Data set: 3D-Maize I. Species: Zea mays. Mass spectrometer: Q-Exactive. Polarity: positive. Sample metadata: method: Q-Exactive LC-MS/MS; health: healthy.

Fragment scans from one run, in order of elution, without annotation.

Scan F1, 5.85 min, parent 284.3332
<peaks>
- 83.0869: 55
- 95.0870: 103
- 284.3308: 10000
</peaks>

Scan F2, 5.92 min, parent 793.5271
<peaks>
- 85.0766: 10000
- 86.0809: 421
- 86.0971: 260
- 117.0916: 239
- 131.0833: 1816
- 133.0878: 256
- 184.0735: 1309
- 604.5375: 203
</peaks>

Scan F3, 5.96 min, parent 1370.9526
<peaks>
- 383.1405: 1902
- 439.2031: 4995
- 440.2065: 2111
- 495.2658: 10000
- 496.2691: 4668
- 497.2719: 759
- 551.3283: 5020
- 552.3322: 2637
- 607.3909: 4453
- 608.3945: 2607
- 663.4534: 6304
- 664.4569: 4363
- 665.4600: 999
- 708.5104: 600
</peaks>

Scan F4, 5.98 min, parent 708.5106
<peaks>
- 327.0775: 1207
- 383.1405: 3105
- 384.1441: 901
- 439.2032: 5469
- 440.2065: 1945
- 495.2658: 10000
- 496.2692: 4109
- 551.3283: 5137
- 552.3318: 2489
- 607.3911: 5596
- 608.3941: 3276
- 609.3977: 640
- 663.4532: 4236
- 664.4569: 2781
</peaks>

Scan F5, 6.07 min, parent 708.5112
<peaks>
- 134.9818: 989
- 327.0777: 1082
- 383.1407: 2856
- 384.1446: 861
- 439.2031: 5640
- 440.2062: 2086
- 495.2658: 10000
- 496.2691: 4167
- 551.3282: 5195
- 552.3317: 2294
- 607.3909: 4724
- 608.3944: 2595
- 663.4534: 3850
- 664.4569: 2460
</peaks>

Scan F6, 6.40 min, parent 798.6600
<peaks>
- 81.0705: 409
- 95.0860: 477
- 121.1015: 358
- 184.0733: 1265
- 250.2526: 688
- 262.2529: 10000
- 263.2564: 1880
- 280.2632: 842
- 356.3519: 355
- 600.5710: 1849
- 601.5745: 931
- 602.5839: 467
- 618.5825: 884
- 619.5888: 396
</peaks>

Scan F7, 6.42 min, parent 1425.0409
<peaks>
- 81.0706: 802
- 107.0871: 518
- 262.2265: 571
- 262.2528: 10000
- 263.2571: 1589
- 280.2683: 654
- 516.4758: 1975
- 534.4885: 1851
- 535.5023: 652
- 599.5139: 595
- 696.5392: 1692
- 697.5583: 568
- 736.5362: 1099
- 737.5377: 1191
</peaks>

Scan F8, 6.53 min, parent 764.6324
<peaks>
- 86.0970: 10000
- 132.1019: 493
- 199.1804: 1061
- 227.1753: 778
- 236.1490: 673
- 245.1858: 4314
- 246.1893: 549
- 475.4254: 1072
- 503.4202: 1516
- 504.4240: 634
- 521.4330: 403
- 575.5038: 790
- 576.5049: 446
- 634.5152: 488
</peaks>

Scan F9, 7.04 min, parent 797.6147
<peaks>
- 86.0979: 327
- 102.0691: 349
- 184.0732: 2095
- 458.3613: 618
- 525.4410: 614
- 571.4442: 2000
- 572.4478: 659
- 638.5249: 365
- 654.5170: 630
- 655.5342: 332
- 684.5281: 2593
- 685.5314: 1608
- 731.4725: 338
- 797.6122: 10000
</peaks>

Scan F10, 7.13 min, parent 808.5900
<peaks>
- 80.0560: 384
- 86.0980: 446
- 87.0457: 353
- 89.0614: 514
- 102.0694: 754
- 117.0929: 648
- 124.0825: 342
- 133.0881: 297
- 146.9841: 958
- 184.0764: 1586
- 190.1236: 377
- 483.2944: 531
- 526.3102: 431
- 808.5908: 10000
</peaks>

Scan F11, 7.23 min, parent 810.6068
<peaks>
- 80.0558: 74
- 86.0978: 102
- 89.0610: 98
- 102.0691: 93
- 117.0912: 152
- 124.0822: 101
- 133.0876: 83
- 146.0961: 109
- 168.1091: 97
- 184.0734: 928
- 190.1228: 74
- 500.3186: 214
- 810.6063: 10000
</peaks>

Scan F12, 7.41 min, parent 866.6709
<peaks>
- 80.0556: 85
- 81.0323: 50
- 87.0454: 66
- 89.0607: 90
- 102.0687: 70
- 117.0925: 181
- 133.0876: 54
- 175.1345: 78
- 184.0762: 228
- 500.3175: 361
- 540.4310: 56
- 732.4716: 66
- 741.3585: 61
- 866.6687: 10000
</peaks>

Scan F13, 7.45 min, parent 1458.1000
<peaks>
- 94.0666: 471
- 121.1028: 464
- 184.0735: 2607
- 250.2520: 729
- 262.2530: 10000
- 263.2566: 2566
- 280.2684: 687
- 572.5392: 1841
- 573.5480: 934
- 574.5644: 444
- 590.5493: 958
- 591.5527: 687
- 752.6187: 608
- 753.6065: 692
</peaks>

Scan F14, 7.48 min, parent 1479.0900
<peaks>
- 134.9835: 328
- 184.0734: 991
- 262.2531: 1234
- 482.3143: 279
- 572.5504: 436
- 590.5613: 297
- 597.4845: 455
- 709.4937: 403
- 792.3832: 253
- 792.5954: 10000
- 793.5984: 4116
- 794.6146: 412
</peaks>

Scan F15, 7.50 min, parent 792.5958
<peaks>
- 146.9838: 55
- 184.0761: 87
- 185.0422: 65
- 376.3196: 122
- 482.3089: 272
- 483.3122: 86
- 612.5464: 50
- 630.5468: 53
- 792.5956: 10000
</peaks>

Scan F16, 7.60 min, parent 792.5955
<peaks>
- 86.0970: 57
- 146.9819: 125
- 184.0732: 154
- 185.0426: 67
- 376.3179: 85
- 482.3091: 243
- 483.3128: 87
- 630.5560: 50
- 792.5956: 10000
</peaks>

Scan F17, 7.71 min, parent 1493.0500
<peaks>
- 86.0970: 1528
- 125.0001: 499
- 146.9818: 1405
- 184.0734: 10000
- 185.0771: 423
- 780.5507: 410
- 781.5555: 360
- 782.5665: 781
- 783.5670: 257
- 805.5536: 250
</peaks>

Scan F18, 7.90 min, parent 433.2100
<peaks>
- 83.0506: 712
- 111.0456: 1395
- 127.0772: 448
- 129.0562: 479
- 155.0702: 10000
- 156.0736: 954
- 173.0808: 1893
- 217.1070: 1492
- 226.8971: 498
- 264.8773: 688
- 282.8893: 474
- 389.1890: 746
- 433.2074: 2659
</peaks>

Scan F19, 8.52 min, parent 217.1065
<peaks>
- 83.0504: 1086
- 86.0614: 940
- 87.0455: 1034
- 111.0457: 2974
- 129.0564: 1069
- 155.0702: 5391
- 157.0265: 1445
- 158.0813: 1896
- 173.0810: 2791
- 193.9502: 979
- 194.9435: 10000
- 195.9461: 1174
- 212.9572: 1005
- 217.1064: 5308
</peaks>

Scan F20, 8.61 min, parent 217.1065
<peaks>
- 87.0455: 1111
- 101.0611: 1164
- 111.0445: 1947
- 129.0561: 1006
- 155.0703: 6074
- 156.0747: 671
- 157.0281: 2480
- 158.0833: 2106
- 173.0807: 2676
- 193.9492: 458
- 194.9436: 10000
- 195.9460: 1591
- 212.9571: 1135
- 217.1060: 5249
</peaks>

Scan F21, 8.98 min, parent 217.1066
<peaks>
- 86.0616: 1442
- 87.0446: 2122
- 101.0612: 1595
- 111.0444: 2642
- 129.0562: 1547
- 155.0701: 7617
- 157.0283: 1827
- 158.0810: 3701
- 173.0834: 4675
- 193.9500: 1309
- 194.9435: 10000
- 195.9464: 1873
- 212.9569: 1294
- 217.1060: 6079
</peaks>
